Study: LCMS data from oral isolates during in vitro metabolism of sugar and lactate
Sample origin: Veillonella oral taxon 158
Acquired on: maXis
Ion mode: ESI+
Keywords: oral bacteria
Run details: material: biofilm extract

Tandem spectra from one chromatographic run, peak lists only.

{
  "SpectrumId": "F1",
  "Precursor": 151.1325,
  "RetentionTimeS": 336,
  "ions": {"135.1035": 100,"134.0961": 46,"151.1315": 33,"136.1048": 18,"120.0814": 10,"106.0633": 9,"93.0724": 4,"140.0383": 4,"147.0070": 4,"119.0747": 4,"132.0018": 4,"125.0972": 4,"137.1082": 3,"134.9837": 3,"128.0257": 3,"135.9971": 3,"97.9714": 3,"100.9365": 3,"102.9539": 3,"108.0786": 3}
}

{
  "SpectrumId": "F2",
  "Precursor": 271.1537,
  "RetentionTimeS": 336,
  "ions": {"271.1523": 100,"125.9847": 11,"267.9413": 10,"187.9856": 10,"231.9152": 10,"229.9011": 10,"261.0989": 10,"215.9403": 9,"269.1015": 9,"185.1314": 9,"269.1277": 8,"159.1209": 8,"246.0255": 8,"179.9795": 8,"182.0305": 8,"269.2296": 8,"136.0539": 8,"176.9833": 8,"269.1675": 8,"247.1662": 7,"190.9248": 7,"216.9739": 7}
}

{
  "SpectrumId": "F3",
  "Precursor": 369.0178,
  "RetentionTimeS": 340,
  "ions": {"357.9651": 100,"328.9958": 99,"303.9732": 93,"243.9398": 90,"316.9292": 87,"289.0637": 86,"338.9997": 81,"349.0083": 81,"311.0088": 80,"323.0559": 77,"300.1547": 73,"352.0854": 73,"360.0182": 73,"308.9622": 72,"309.1582": 72,"339.6610": 71,"248.1026": 70,"282.9082": 69,"292.9884": 67,"297.9933": 67,"319.6596": 67}
}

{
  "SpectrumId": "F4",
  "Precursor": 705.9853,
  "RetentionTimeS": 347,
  "ions": {"644.0101": 100,"645.0060": 14,"336.9706": 12,"602.0192": 10,"441.5165": 9,"595.0782": 9,"531.3066": 9,"595.3651": 9,"317.1738": 9,"436.8994": 9,"646.0051": 8,"547.2599": 8,"380.0867": 8,"427.9605": 8,"184.0715": 8,"211.0869": 8,"265.9676": 8,"447.8830": 8,"610.3806": 7,"98.9729": 7,"563.5342": 7,"582.1050": 7}
}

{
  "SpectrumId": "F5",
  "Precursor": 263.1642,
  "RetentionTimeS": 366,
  "ions": {"263.1621": 100,"261.1253": 18,"195.1414": 9,"146.9948": 9,"215.1047": 8,"217.1615": 8,"238.9475": 8,"175.1425": 8,"128.9845": 7,"133.1034": 7,"101.9568": 7,"169.0069": 6,"122.0399": 6,"156.8895": 6,"196.9163": 6,"245.1335": 6,"164.9396": 6,"154.9932": 6,"193.0149": 6,"197.0951": 6,"221.0885": 6,"234.9284": 6}
}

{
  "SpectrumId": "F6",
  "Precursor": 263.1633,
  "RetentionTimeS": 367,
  "ions": {"263.1601": 100,"261.1263": 18,"143.0144": 16,"147.0503": 16,"163.1121": 15,"171.1204": 14,"240.1016": 14,"180.8858": 13,"159.0054": 11,"198.9659": 11,"221.9356": 11,"228.9757": 11,"158.9226": 10,"198.9210": 10,"234.9986": 10,"161.9881": 10,"238.9506": 9,"192.0374": 9,"239.8898": 9,"138.9899": 8,"255.0215": 8,"198.2507": 6}
}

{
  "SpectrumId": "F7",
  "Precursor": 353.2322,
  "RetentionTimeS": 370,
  "ions": {"351.2234": 100,"309.9846": 79,"330.9987": 64,"317.9930": 61,"123.0777": 57,"337.9979": 57,"351.1544": 57,"234.8765": 55,"257.0021": 55,"311.9569": 55,"335.1501": 55,"166.0841": 53,"220.1485": 53,"310.9138": 53,"175.1426": 52,"240.0717": 52,"349.0040": 50,"172.8770": 49,"277.1370": 49,"313.0898": 49,"225.1074": 48,"285.1689": 48}
}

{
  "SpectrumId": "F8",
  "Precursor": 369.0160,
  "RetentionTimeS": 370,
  "ions": {"216.9329": 100,"212.9154": 87,"300.1409": 85,"125.1151": 84,"351.1749": 83,"310.9770": 81,"306.0065": 80,"349.0089": 80,"204.9788": 77,"271.9400": 77,"288.2320": 77,"297.9968": 77,"208.0848": 76,"185.9094": 72,"188.9528": 71,"353.2104": 71,"179.1022": 70,"286.9866": 70,"172.0929": 69,"306.7589": 69,"332.9422": 69,"348.0048": 69}
}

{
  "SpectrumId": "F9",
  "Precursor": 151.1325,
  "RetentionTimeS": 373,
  "ions": {"135.1034": 100,"134.0953": 43,"151.1302": 30,"120.0808": 27,"136.1066": 23,"149.1318": 5,"136.1282": 5,"134.8541": 4,"91.0556": 4,"105.0545": 4,"131.9993": 4,"110.9747": 4,"128.0212": 4,"132.0813": 4,"140.9559": 4,"119.9559": 4,"136.8420": 3,"148.1128": 3,"95.0098": 3,"118.0654": 3,"106.0667": 3,"133.0093": 3}
}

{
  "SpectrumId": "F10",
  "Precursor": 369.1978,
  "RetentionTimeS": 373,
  "ions": {"355.9535": 100,"348.1196": 88,"217.9805": 85,"329.0716": 84,"196.1073": 80,"259.1730": 78,"333.1819": 78,"332.3241": 76,"358.0156": 74,"367.1366": 73,"309.1860": 72,"336.9961": 71,"345.1221": 68,"318.9937": 67,"145.1043": 66,"162.0894": 66,"229.0750": 65,"249.9933": 65,"308.9377": 61,"283.0254": 60,"313.9369": 60,"349.0820": 60}
}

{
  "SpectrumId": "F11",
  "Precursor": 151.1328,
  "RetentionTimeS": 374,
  "ions": {"135.1037": 100,"134.0958": 53,"151.1307": 24,"136.1087": 16,"120.0818": 13,"110.9744": 7,"121.0920": 6,"128.0240": 5,"119.9537": 5,"133.0850": 5,"116.9282": 5,"118.0000": 5,"149.1160": 5,"107.0734": 4,"138.0319": 4,"107.0466": 4,"149.0164": 4,"122.0923": 4,"132.0020": 4,"133.0047": 4,"118.9661": 3,"94.0654": 3}
}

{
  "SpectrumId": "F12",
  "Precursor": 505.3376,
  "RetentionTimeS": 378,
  "ions": {"505.3329": 100,"364.8852": 12,"331.2197": 11,"370.9205": 11,"403.9948": 11,"343.1103": 10,"227.1575": 10,"446.5111": 10,"397.0924": 10,"437.9527": 10,"353.8579": 10,"490.1755": 10,"212.9358": 10,"363.4193": 9,"373.2081": 9,"401.1996": 9,"280.1569": 9,"351.1526": 9,"413.1625": 9,"412.0993": 8,"424.4314": 8,"184.9853": 8}
}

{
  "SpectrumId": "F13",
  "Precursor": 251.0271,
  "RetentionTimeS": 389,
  "ions": {"130.0626": 100,"251.0296": 95,"249.1522": 93,"152.0490": 92,"204.9531": 85,"176.9672": 80,"113.0293": 76,"157.0665": 75,"173.1073": 72,"201.0176": 72,"182.9338": 71,"211.0320": 69,"134.9396": 68,"188.0238": 65,"101.9478": 64,"211.1245": 63,"157.9807": 59,"192.0125": 59,"115.9616": 57,"188.1520": 56,"226.0519": 55,"192.0815": 53}
}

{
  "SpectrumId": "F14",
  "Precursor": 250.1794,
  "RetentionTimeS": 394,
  "ions": {"250.1767": 100,"220.0895": 12,"220.9719": 11,"184.1201": 11,"199.9722": 11,"214.9151": 10,"159.0180": 10,"168.9743": 10,"205.9944": 10,"132.0928": 10,"197.0225": 10,"168.9251": 9,"99.9890": 9,"184.9555": 9,"213.9938": 9,"221.2276": 9,"160.1292": 9,"212.9793": 9,"111.0807": 9,"151.0128": 8,"190.9138": 8,"207.9614": 8}
}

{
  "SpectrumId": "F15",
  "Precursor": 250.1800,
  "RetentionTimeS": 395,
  "ions": {"250.1771": 100,"193.0039": 18,"162.9393": 11,"149.0626": 11,"169.9120": 10,"211.0639": 10,"201.9301": 10,"216.9593": 9,"133.0208": 9,"248.1591": 9,"184.9447": 9,"174.1380": 9,"238.9753": 9,"203.1140": 9,"209.0592": 8,"123.0799": 8,"166.9341": 8,"231.1159": 7,"189.8813": 7,"188.0211": 7,"210.0733": 7,"164.9448": 7}
}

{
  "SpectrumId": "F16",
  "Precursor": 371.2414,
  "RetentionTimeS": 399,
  "ions": {"371.2385": 100,"177.9561": 52,"355.9573": 52,"353.6594": 43,"329.6541": 42,"349.0078": 41,"333.9707": 40,"348.0079": 40,"250.9319": 37,"276.9880": 37,"128.9823": 36,"183.0900": 36,"338.9994": 36,"294.8104": 35,"230.1094": 34,"274.1336": 34,"309.9426": 34,"326.0893": 34,"238.1084": 33,"294.9095": 33,"280.9969": 32,"358.0104": 32}
}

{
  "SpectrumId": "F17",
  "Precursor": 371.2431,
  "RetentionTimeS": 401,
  "ions": {"371.2435": 100,"349.0127": 70,"259.0866": 44,"358.0255": 43,"95.0544": 42,"313.9038": 42,"339.0013": 41,"229.9298": 39,"330.2063": 38,"147.9567": 38,"339.9840": 37,"343.9624": 37,"206.9238": 36,"328.9959": 35,"332.2019": 34,"248.9247": 34,"313.0828": 32,"330.9879": 32,"348.0139": 31,"209.9753": 31,"281.9184": 30,"301.2174": 30}
}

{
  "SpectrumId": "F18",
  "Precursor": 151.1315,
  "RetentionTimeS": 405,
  "ions": {"135.1045": 100,"134.0964": 29,"136.1079": 17,"151.1290": 15,"120.0802": 9,"122.0982": 7,"106.0656": 4}
}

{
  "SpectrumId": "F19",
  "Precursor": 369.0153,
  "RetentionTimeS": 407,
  "ions": {"345.6882": 100,"367.1315": 100,"307.1216": 95,"288.9725": 94,"320.9954": 91,"348.9994": 88,"292.0933": 87,"267.1864": 85,"358.0104": 83,"245.9788": 82,"336.1273": 82,"342.9702": 82,"343.1766": 82,"270.9830": 81,"295.9870": 81,"227.9860": 78,"286.9799": 76,"369.0138": 76,"100.9685": 73,"161.0573": 73,"273.9327": 73,"138.0670": 72}
}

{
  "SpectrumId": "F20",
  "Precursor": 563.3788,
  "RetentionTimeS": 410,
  "ions": {"563.3754": 100,"440.4969": 17,"281.9217": 17,"412.1436": 16,"519.1656": 15,"247.0975": 14,"201.9273": 14,"505.3244": 13,"550.4725": 13,"475.1789": 13,"331.3972": 12,"355.9724": 12,"386.8992": 12,"437.9193": 12,"491.1188": 12,"536.0284": 12,"561.2831": 12,"451.8889": 12,"373.1657": 11,"249.1162": 11,"301.1659": 11,"279.9137": 11}
}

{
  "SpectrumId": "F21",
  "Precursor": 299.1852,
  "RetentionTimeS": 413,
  "ions": {"299.1831": 100,"257.2502": 20,"246.9286": 13,"116.0581": 12,"258.2512": 10,"188.9200": 9,"216.9183": 9,"221.2277": 9,"156.8970": 9,"162.0388": 8,"164.9192": 8,"167.1402": 8,"186.9420": 8,"262.0936": 8,"276.9844": 8,"96.0953": 8,"225.9922": 8,"282.1282": 8,"209.0074": 8,"241.1924": 8,"252.9442": 8,"211.1217": 8}
}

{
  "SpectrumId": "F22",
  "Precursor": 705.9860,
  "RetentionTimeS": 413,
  "ions": {"644.0109": 100,"645.0082": 32,"622.8986": 15,"705.9792": 15,"602.0516": 13,"507.2321": 13,"543.3889": 12,"644.8085": 11,"367.0210": 11,"587.4954": 11,"643.9092": 11,"476.2077": 10,"512.9359": 10,"639.9712": 10,"150.1215": 10,"304.8206": 10,"225.1523": 10,"498.8807": 10,"545.8364": 10,"603.0425": 10,"633.1325": 10,"645.2078": 10}
}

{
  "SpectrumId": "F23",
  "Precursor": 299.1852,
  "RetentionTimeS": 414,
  "ions": {"299.1841": 100,"257.2448": 27,"263.1838": 19,"129.0411": 17,"161.9882": 15,"173.0106": 14,"227.1485": 14,"239.1446": 14,"159.1210": 14,"257.1746": 14,"101.9589": 13,"158.9278": 13,"121.0614": 13,"185.0929": 13,"153.8928": 13,"247.2071": 12,"257.1140": 12,"297.1115": 12,"191.1367": 12,"221.0413": 12,"256.1257": 11,"279.1153": 11}
}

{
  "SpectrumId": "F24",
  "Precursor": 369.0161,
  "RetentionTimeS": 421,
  "ions": {"329.9931": 100,"349.0086": 62,"297.0221": 52,"268.9230": 49,"328.1844": 45,"357.0736": 45,"331.0062": 44,"319.9944": 43,"212.1148": 42,"243.2057": 42,"358.0103": 41,"348.1014": 40,"367.1383": 39,"258.9778": 39,"331.7887": 39,"364.1140": 39,"332.9352": 37,"361.9640": 37,"347.7710": 37,"353.2294": 36,"333.0042": 35,"321.1953": 34}
}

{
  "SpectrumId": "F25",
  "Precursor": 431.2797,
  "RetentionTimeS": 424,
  "ions": {"431.2769": 100,"338.9940": 11,"255.0375": 10,"285.0951": 10,"332.2202": 9,"292.9851": 9,"295.1351": 8,"385.2451": 8,"247.0881": 8,"129.9265": 8,"404.9193": 8,"283.9604": 7,"296.1994": 7,"258.8496": 7,"371.0888": 7,"417.2297": 7,"275.8895": 6,"411.0535": 6,"341.2549": 6,"424.1608": 6,"273.1526": 5,"347.1699": 5}
}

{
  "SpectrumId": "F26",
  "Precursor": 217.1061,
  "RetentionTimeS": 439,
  "ions": {"217.1041": 100,"199.1092": 19,"129.0705": 17,"191.0239": 16,"146.9948": 15,"94.9788": 15,"125.0328": 14,"100.9885": 14,"158.0958": 14,"147.0913": 13,"194.0089": 12,"187.0890": 12,"197.9707": 11,"173.9358": 10,"186.0234": 10,"188.1221": 8,"204.0795": 5}
}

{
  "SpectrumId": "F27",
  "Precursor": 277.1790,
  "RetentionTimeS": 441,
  "ions": {"277.1766": 100,"275.1594": 20,"135.1201": 18,"233.2112": 15,"257.0820": 14,"204.9306": 12,"206.0430": 12,"158.9252": 11,"216.1276": 11,"192.9072": 11,"212.9433": 11,"257.2448": 11,"236.9399": 11,"163.9291": 10,"201.1673": 10,"232.9287": 10,"235.0505": 10,"111.0471": 10,"129.0162": 10,"228.9878": 10,"261.1376": 10,"142.1256": 9}
}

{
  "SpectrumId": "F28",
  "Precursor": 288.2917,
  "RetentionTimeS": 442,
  "ions": {"288.2895": 100,"227.1094": 18,"106.0872": 15,"256.0488": 13,"199.1456": 13,"121.1030": 12,"202.0602": 12,"270.9762": 12,"130.9311": 11,"232.2093": 11,"266.1461": 11,"147.1130": 9,"231.1400": 9,"216.8742": 8,"203.1082": 8,"249.0471": 8,"271.2646": 8,"203.0714": 8,"286.2521": 7,"270.9139": 7,"135.0044": 7,"224.9462": 7}
}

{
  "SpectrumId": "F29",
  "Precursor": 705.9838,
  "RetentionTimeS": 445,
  "ions": {"644.0062": 100,"645.0051": 25,"622.0396": 15,"638.9093": 13,"185.0746": 12,"645.2532": 12,"653.8605": 12,"542.3965": 11,"616.4977": 11,"549.6370": 11,"608.8968": 11,"520.0004": 11,"563.5460": 11,"377.9210": 10,"590.0837": 10,"184.1714": 10,"629.0528": 10,"641.8101": 10,"184.0769": 9,"559.0034": 9,"606.0028": 9,"270.9894": 9}
}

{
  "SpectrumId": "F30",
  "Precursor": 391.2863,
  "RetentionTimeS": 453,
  "ions": {"355.2576": 100,"101.9769": 92,"359.9987": 89,"373.9659": 82,"348.6561": 81,"265.9449": 79,"365.0144": 78,"373.2790": 78,"241.0719": 76,"245.9382": 76,"356.2641": 74,"256.0619": 72,"326.9092": 71,"350.0049": 70,"319.2471": 69,"136.9375": 68,"187.9393": 68,"135.1131": 67,"149.0213": 67,"389.1573": 67,"147.1155": 66,"317.9967": 66}
}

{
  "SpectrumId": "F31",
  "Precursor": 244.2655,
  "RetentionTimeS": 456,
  "ions": {"244.2634": 100,"203.1452": 18,"209.1455": 13,"194.0809": 13,"122.9762": 13,"180.9394": 13,"164.9448": 12,"189.1334": 12,"109.0990": 12,"201.0967": 11,"116.9453": 11,"195.9151": 11,"213.9476": 11,"201.9754": 10,"160.9866": 10,"114.9608": 10,"133.9843": 10,"188.9173": 9,"240.0564": 9,"95.0855": 9,"205.1106": 9,"121.0964": 9}
}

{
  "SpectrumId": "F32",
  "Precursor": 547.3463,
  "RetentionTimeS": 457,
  "ions": {"547.3428": 100,"523.2502": 15,"274.9119": 14,"177.0653": 14,"381.1079": 13,"286.9125": 12,"291.9777": 12,"459.9244": 12,"131.0860": 12,"466.6797": 12,"293.9329": 12,"451.9440": 11,"485.1741": 11,"227.8839": 11,"374.8978": 11,"431.2399": 11,"343.1435": 10,"421.9749": 10,"449.9155": 10,"545.3809": 10,"314.2001": 10,"360.4396": 10}
}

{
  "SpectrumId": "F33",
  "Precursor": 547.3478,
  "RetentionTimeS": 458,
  "ions": {"547.3423": 100,"459.9970": 20,"128.0010": 19,"269.1873": 17,"322.8630": 17,"389.8800": 17,"520.1276": 17,"514.2078": 16,"187.9639": 15,"403.3072": 15,"366.0152": 14,"501.2617": 14,"192.0789": 14,"288.9827": 14,"373.3581": 14,"461.0006": 14,"115.9660": 14,"300.1514": 14,"544.3404": 14,"133.9659": 13,"220.0955": 13,"304.9457": 13}
}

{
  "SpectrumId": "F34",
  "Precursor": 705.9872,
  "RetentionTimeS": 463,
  "ions": {"644.0057": 100,"645.0534": 21,"603.0231": 18,"705.9767": 17,"435.8977": 16,"495.8715": 15,"322.1875": 13,"587.8187": 13,"480.1723": 13,"434.9592": 13,"525.9025": 12,"558.9424": 12,"316.8550": 12,"393.9933": 12,"600.6796": 11,"598.3893": 11,"685.9802": 11,"357.2051": 10,"307.1880": 10,"471.8877": 10,"611.6796": 10,"565.5394": 10}
}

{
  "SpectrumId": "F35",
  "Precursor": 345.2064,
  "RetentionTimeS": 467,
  "ions": {"345.2033": 100,"343.2216": 18,"343.1887": 13,"160.9866": 11,"188.8489": 10,"240.0071": 10,"314.2919": 10,"329.3029": 10,"333.9490": 10,"119.9625": 9,"289.8020": 9,"302.9438": 9,"305.2238": 9,"305.2511": 9,"322.7271": 9,"239.9235": 9,"295.9738": 9,"208.9154": 8,"263.0901": 8,"312.9385": 8,"272.0913": 8,"313.1498": 7}
}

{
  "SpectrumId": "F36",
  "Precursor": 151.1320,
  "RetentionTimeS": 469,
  "ions": {"135.1042": 100,"134.0965": 34,"151.1307": 13,"136.1068": 7,"120.0790": 6}
}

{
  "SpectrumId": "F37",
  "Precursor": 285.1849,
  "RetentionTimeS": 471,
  "ions": {"285.1825": 100,"168.9200": 8,"227.1724": 8,"244.9405": 8,"194.9553": 8,"277.9427": 8,"282.9418": 8,"179.0943": 8,"267.1796": 8,"135.0784": 7,"225.0925": 7,"97.9911": 7,"122.1037": 6,"243.2273": 6,"190.9634": 6,"201.0600": 6,"259.2051": 6,"180.8965": 6,"267.2577": 6,"154.1323": 6,"196.9779": 5,"261.1376": 5}
}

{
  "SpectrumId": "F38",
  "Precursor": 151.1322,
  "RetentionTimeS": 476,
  "ions": {"135.1041": 100,"134.0961": 33,"151.1308": 22,"136.1071": 14,"120.0808": 6,"148.1165": 4,"132.0042": 3,"115.0526": 3}
}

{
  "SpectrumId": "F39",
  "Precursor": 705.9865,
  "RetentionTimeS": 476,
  "ions": {"644.0084": 100,"645.0066": 31,"582.0186": 18,"564.5410": 14,"626.3652": 13,"602.0192": 13,"573.8900": 12,"311.2508": 12,"662.9301": 12,"537.8868": 12,"649.0502": 12,"371.1881": 11,"624.4889": 11,"443.7101": 11,"464.0307": 10,"511.9717": 10,"601.8676": 10,"169.0208": 10,"394.9735": 10,"288.0969": 9,"454.8934": 9,"435.9641": 9}
}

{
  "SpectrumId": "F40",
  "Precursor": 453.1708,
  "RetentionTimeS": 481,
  "ions": {"359.2541": 100,"273.1121": 76,"375.6649": 70,"299.9548": 67,"168.9794": 66,"111.1163": 63,"352.1863": 63,"323.1490": 62,"348.1197": 62,"371.8866": 62,"158.9277": 61,"353.1917": 60,"94.0249": 58,"180.9848": 58,"438.3191": 58,"324.1264": 57,"375.0017": 57,"393.0180": 57,"171.0397": 54,"237.0532": 54,"265.0272": 54,"413.2594": 54}
}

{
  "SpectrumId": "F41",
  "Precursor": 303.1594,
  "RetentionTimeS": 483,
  "ions": {"303.1564": 100,"284.2892": 12,"301.1729": 12,"301.1332": 10,"256.9032": 9,"215.1078": 9,"184.9881": 9,"285.2935": 9,"149.0675": 8,"264.9561": 8,"203.0516": 7,"98.9767": 7,"296.7580": 7,"169.1063": 7,"228.1454": 7,"245.0963": 6,"129.0705": 6,"202.8787": 6,"165.8842": 6,"191.1312": 6,"265.1310": 6,"257.1746": 6}
}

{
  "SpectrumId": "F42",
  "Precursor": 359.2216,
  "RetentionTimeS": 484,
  "ions": {"359.2192": 100,"357.2065": 15,"128.0663": 8,"303.1541": 8,"204.9105": 6,"317.1810": 6,"201.0826": 6,"235.0658": 6,"197.1288": 5,"253.1943": 5,"310.9666": 5,"128.9281": 5,"105.0342": 5,"281.1371": 5,"283.0992": 5,"311.9114": 5,"188.9200": 5,"221.9298": 5,"312.9702": 5,"328.2420": 5,"333.2620": 4,"163.0741": 4}
}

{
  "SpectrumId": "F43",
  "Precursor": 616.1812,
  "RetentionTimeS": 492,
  "ions": {"616.1743": 100,"557.1621": 45,"558.1626": 29,"614.1782": 14,"559.1743": 5,"555.1752": 4,"556.1661": 4,"498.1490": 4,"182.1568": 3,"365.0070": 3,"341.2109": 3,"359.2279": 3,"102.0654": 3,"538.4180": 3,"542.1555": 3,"383.2674": 3,"396.8903": 2,"600.6699": 2,"599.1929": 2,"392.2493": 2,"528.9564": 2,"411.9701": 2}
}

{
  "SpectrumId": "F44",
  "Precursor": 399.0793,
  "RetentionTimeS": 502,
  "ions": {"399.0738": 100,"179.0019": 36,"149.0595": 29,"197.0112": 27,"105.0323": 19,"160.9900": 16,"249.0424": 12,"215.0242": 12,"115.9616": 10,"267.0559": 10,"334.0994": 9,"130.9949": 8,"151.9460": 8,"198.0172": 8,"389.0786": 7,"337.1033": 7,"203.0969": 7,"298.8459": 7,"269.0272": 7,"339.9802": 7,"351.1823": 7,"263.0965": 7}
}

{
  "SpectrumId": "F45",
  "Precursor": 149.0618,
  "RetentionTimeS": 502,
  "ions": {"149.0598": 100,"135.1044": 93,"105.0339": 50,"134.0974": 26,"136.1085": 15,"120.0806": 13,"124.0148": 5,"106.0045": 4,"106.0383": 4}
}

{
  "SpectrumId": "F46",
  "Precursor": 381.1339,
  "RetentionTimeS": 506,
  "ions": {"381.1304": 100,"365.3184": 17,"239.1783": 9,"188.8926": 8,"332.2200": 8,"149.0566": 7,"206.1572": 7,"320.0653": 7,"341.0305": 7,"342.2076": 7,"173.1361": 7,"329.9784": 7,"329.0030": 6,"289.0333": 6,"248.0775": 6,"316.9363": 6,"339.9551": 6,"252.9979": 6,"287.0102": 6,"336.8573": 6,"170.1092": 6,"333.9307": 6}
}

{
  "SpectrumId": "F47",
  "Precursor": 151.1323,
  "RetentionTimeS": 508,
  "ions": {"135.1042": 100,"134.0968": 18,"151.1311": 14,"136.1082": 11,"120.0802": 6,"121.0831": 4,"107.0717": 4,"148.1141": 3}
}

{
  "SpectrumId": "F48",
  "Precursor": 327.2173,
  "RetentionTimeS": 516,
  "ions": {"327.2139": 100,"285.2732": 18,"188.1740": 9,"259.1507": 9,"152.8896": 7,"164.9704": 7,"274.1469": 7,"193.0980": 7,"115.9510": 6,"145.1284": 6,"185.0449": 6,"291.1147": 6,"164.1585": 6,"287.3004": 6,"296.1892": 6,"325.1736": 5,"278.8859": 5,"133.9129": 5,"160.9816": 5,"280.0037": 5,"325.2222": 5,"307.8611": 5}
}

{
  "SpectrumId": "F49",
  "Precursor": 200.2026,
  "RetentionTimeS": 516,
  "ions": {"200.2011": 100,"140.9589": 22,"165.0854": 13,"168.0778": 13,"89.9425": 13,"101.9479": 12,"177.0865": 12,"128.9512": 12,"158.9528": 12,"102.0875": 11,"173.0498": 11,"114.0919": 10,"135.9496": 10,"156.9693": 10,"128.0618": 10,"172.9635": 10,"174.9899": 10,"178.9931": 10,"160.9841": 10,"188.1194": 9,"131.9694": 8,"160.9538": 8}
}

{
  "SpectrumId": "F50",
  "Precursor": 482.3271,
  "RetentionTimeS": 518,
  "ions": {"482.3256": 100,"184.0756": 53,"104.1100": 20,"464.3047": 17,"410.4002": 15,"290.9347": 14,"168.0236": 12,"400.3710": 12,"438.8570": 12,"289.1620": 12,"375.9467": 12,"359.2127": 11,"388.2157": 11,"174.0855": 11,"289.9138": 11,"398.8870": 11,"123.1175": 10,"161.0927": 10,"361.2865": 10,"434.2373": 10,"239.8930": 10,"473.9954": 10}
}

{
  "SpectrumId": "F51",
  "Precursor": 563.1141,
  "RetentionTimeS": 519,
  "ions": {"563.1074": 100,"407.4542": 17,"552.4587": 15,"464.1508": 15,"418.6904": 14,"493.9809": 14,"339.0269": 14,"399.7777": 14,"246.0537": 14,"306.0135": 14,"394.0209": 14,"358.1083": 13,"492.5356": 13,"516.1771": 13,"285.9593": 12,"162.9216": 12,"341.2255": 12,"373.2273": 12,"463.0838": 12,"489.5015": 12,"503.7956": 12,"271.1204": 12}
}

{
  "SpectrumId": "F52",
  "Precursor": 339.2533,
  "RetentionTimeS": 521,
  "ions": {"339.2495": 100,"337.1040": 33,"337.2318": 25,"205.1298": 12,"143.8795": 11,"124.9860": 11,"301.2142": 11,"297.1597": 10,"140.9158": 10,"299.1075": 10,"203.9174": 10,"139.0744": 9,"196.9918": 9,"311.1385": 9,"204.9361": 9,"284.1113": 9,"295.2069": 9,"303.2000": 9,"231.1884": 9,"271.0647": 9,"333.1238": 9,"254.2498": 9}
}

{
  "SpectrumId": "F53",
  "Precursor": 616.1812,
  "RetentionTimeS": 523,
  "ions": {"616.1729": 100,"557.1640": 65,"614.1727": 27,"559.1635": 13,"140.9158": 13,"540.0225": 12,"175.9522": 12,"354.9219": 12,"499.1342": 11,"522.8817": 11,"564.4940": 11,"577.5480": 10,"125.9848": 10,"439.7914": 10,"447.0707": 10,"532.4636": 10,"558.1675": 10,"297.2313": 10,"498.1609": 10,"294.2060": 9,"525.3831": 9,"554.2004": 9}
}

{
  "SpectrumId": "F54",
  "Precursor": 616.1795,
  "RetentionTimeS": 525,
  "ions": {"616.1760": 100,"557.1624": 81,"558.1567": 24,"506.9545": 15,"559.1605": 12,"341.3985": 12,"598.3213": 12,"421.0966": 11,"582.0238": 11,"443.4970": 11,"369.0905": 10,"324.9118": 10,"199.1767": 10,"540.3130": 10,"295.1592": 10,"456.8993": 10,"463.0027": 10,"208.9644": 10,"500.1574": 10,"608.7939": 10,"558.0207": 10,"296.2886": 9}
}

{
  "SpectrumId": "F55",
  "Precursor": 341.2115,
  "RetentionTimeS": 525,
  "ions": {"341.2097": 100,"185.9503": 13,"339.3717": 12,"137.1333": 12,"339.1801": 12,"283.1965": 11,"198.9099": 11,"257.1013": 11,"148.0827": 10,"101.9508": 10,"148.0633": 10,"328.6677": 10,"314.2144": 10,"255.8105": 9,"95.0836": 9,"289.0640": 9,"261.0863": 8,"137.0261": 8,"306.9614": 8,"325.2204": 8,"296.2094": 8,"163.0716": 8}
}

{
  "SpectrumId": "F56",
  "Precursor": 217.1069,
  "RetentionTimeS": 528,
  "ions": {"184.1040": 100,"194.1171": 67,"193.0977": 66,"134.0328": 64,"155.9339": 64,"116.9367": 63,"175.9913": 62,"176.0922": 62,"198.0464": 61,"134.1042": 60,"181.0093": 59,"195.1166": 59,"149.0676": 58,"149.0287": 57,"186.9149": 56,"201.0853": 56,"141.0175": 55,"165.0011": 54,"174.1013": 54,"176.9700": 51,"170.9774": 49,"192.9985": 49}
}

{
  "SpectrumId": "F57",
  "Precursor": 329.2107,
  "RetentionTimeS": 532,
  "ions": {"289.1534": 100,"329.2064": 40,"290.1563": 21,"327.1879": 16,"98.9846": 11,"327.2743": 10,"307.1679": 10,"215.0961": 10,"208.1108": 10,"287.1554": 10,"153.0274": 10,"303.2938": 10,"230.2182": 9,"184.9177": 9,"235.9485": 9,"269.0232": 9,"251.0329": 9,"247.0256": 9,"157.0990": 8,"233.0868": 8,"294.0661": 8,"177.1686": 8}
}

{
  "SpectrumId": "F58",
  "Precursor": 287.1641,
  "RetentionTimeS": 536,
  "ions": {"287.1599": 100,"240.1015": 23,"184.0747": 21,"213.1595": 13,"274.0613": 10,"269.1957": 9,"185.0901": 9,"149.1283": 9,"175.1085": 9,"111.0765": 9,"277.1529": 8,"217.1159": 8,"278.1586": 8,"233.1141": 8,"237.9919": 8,"285.2595": 8,"241.1107": 8,"187.1708": 8,"141.0742": 7,"201.0855": 7,"215.1370": 7,"229.0000": 7}
}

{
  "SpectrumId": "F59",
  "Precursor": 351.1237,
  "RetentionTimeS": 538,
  "ions": {"351.1214": 100,"333.2747": 20,"240.0533": 15,"310.9807": 14,"291.1902": 13,"292.9886": 13,"189.1171": 13,"243.1377": 12,"329.2063": 12,"183.1089": 12,"275.1925": 12,"328.1916": 12,"260.1705": 12,"191.1392": 11,"300.0790": 11,"318.7425": 11,"284.8801": 11,"289.1113": 11,"161.9097": 10,"194.0948": 10,"289.9376": 10,"331.2044": 10}
}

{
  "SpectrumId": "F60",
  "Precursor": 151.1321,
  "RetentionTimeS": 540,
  "ions": {"135.1039": 100,"134.0963": 37,"136.1069": 17,"151.1313": 12,"120.0807": 10}
}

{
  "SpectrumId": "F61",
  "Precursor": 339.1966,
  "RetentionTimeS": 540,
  "ions": {"339.1931": 100,"337.1030": 12,"328.0005": 11,"261.8972": 9,"147.9688": 9,"179.0996": 8,"258.0945": 8,"305.2516": 8,"173.1362": 8,"295.1899": 8,"337.0621": 7,"205.9259": 7,"149.1283": 7,"184.1661": 7,"337.2347": 7,"245.8322": 7,"303.2452": 7,"145.0972": 6,"293.1283": 6,"211.0986": 6,"294.9643": 6,"313.2042": 6}
}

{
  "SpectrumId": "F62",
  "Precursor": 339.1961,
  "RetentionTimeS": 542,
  "ions": {"339.1924": 100,"337.1031": 28,"281.1805": 11,"301.1810": 11,"285.0649": 11,"136.9282": 10,"291.9097": 10,"186.0153": 10,"197.1260": 10,"191.1532": 10,"290.1677": 10,"318.9628": 10,"149.1356": 9,"184.0797": 9,"265.1310": 9,"324.1660": 9,"324.1961": 9,"294.9677": 8,"297.8801": 8,"213.1130": 8,"297.1421": 8,"300.1100": 8}
}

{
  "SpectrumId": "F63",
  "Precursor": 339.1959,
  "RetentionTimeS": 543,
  "ions": {"339.1950": 100,"337.1044": 47,"337.1704": 20,"288.1476": 19,"185.8905": 18,"192.9572": 18,"301.0002": 16,"190.9579": 16,"252.1377": 16,"211.0725": 15,"259.2019": 15,"337.2430": 15,"187.1407": 15,"319.2293": 14,"192.8823": 14,"173.1310": 13,"205.1983": 13,"202.9410": 13,"247.1225": 13,"278.2281": 13,"323.1992": 13,"258.9489": 13}
}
